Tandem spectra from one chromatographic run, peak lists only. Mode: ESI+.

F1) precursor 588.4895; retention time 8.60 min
588.4973: 100
115.0758: 52
585.5598: 40
259.1193: 39
265.9431: 38
585.9117: 38
135.0964: 35
310.3120: 35
263.0956: 34
585.5177: 33

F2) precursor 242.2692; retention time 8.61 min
85.1001: 100
224.1616: 14

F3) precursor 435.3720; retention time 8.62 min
98.9826: 100
433.2987: 34
116.9943: 16
229.0006: 13
197.0123: 12
213.0080: 8
214.9844: 8
194.9958: 8
384.9258: 6
248.0245: 6

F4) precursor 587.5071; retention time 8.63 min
587.5023: 100
81.0303: 14
309.3055: 14
262.2006: 9
293.1300: 9
401.3629: 8
215.1608: 8
584.5405: 8
509.8631: 8
166.1256: 7

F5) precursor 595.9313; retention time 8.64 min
310.3155: 100
593.5945: 36
309.3359: 31
311.3152: 23
218.1584: 17
327.3388: 17
163.1493: 12
593.5468: 12
157.1259: 12
106.0286: 12

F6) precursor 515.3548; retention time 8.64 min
515.3559: 100
512.5092: 21
513.4089: 13
513.3652: 13
117.0813: 11
372.2575: 11
221.1388: 10
275.2003: 10
90.9703: 10
87.0455: 9

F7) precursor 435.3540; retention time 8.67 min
98.9831: 100
433.2990: 19
116.9933: 8
281.1096: 6
198.9879: 6
197.0107: 5
267.0848: 5
180.9956: 4
164.9827: 4
100.9885: 4

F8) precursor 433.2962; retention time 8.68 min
98.9833: 100
433.3014: 40
213.0024: 14
116.9916: 12
248.9893: 7
196.9745: 5
281.1031: 5
181.0105: 4
215.0235: 4
268.0806: 4

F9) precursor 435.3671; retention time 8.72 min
98.9828: 100
433.2942: 22
213.0068: 14
197.0130: 8
228.9998: 6
194.9945: 6
267.0883: 5
281.1019: 5
198.9948: 5
247.0123: 5

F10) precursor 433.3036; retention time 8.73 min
98.9834: 100
194.9967: 17
213.0063: 10
214.9839: 9
281.1089: 6
431.3511: 5
116.9936: 5
198.9985: 4
167.0704: 4
267.1739: 4

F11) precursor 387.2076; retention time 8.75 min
385.2565: 100
322.3219: 31
367.2233: 29
341.1969: 25
385.1620: 22
341.2236: 21
342.7595: 20
247.1039: 16
303.3004: 16
186.1031: 16

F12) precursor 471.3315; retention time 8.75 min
471.3269: 100
469.3337: 8
171.0125: 6
145.0727: 5
454.3073: 5
433.1485: 5
468.8100: 5
150.1375: 5
339.1740: 4
433.2912: 4

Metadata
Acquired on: maXis
Study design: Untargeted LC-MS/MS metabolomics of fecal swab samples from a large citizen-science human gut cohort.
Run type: blank
Dataset: AmericanGut3K dataset
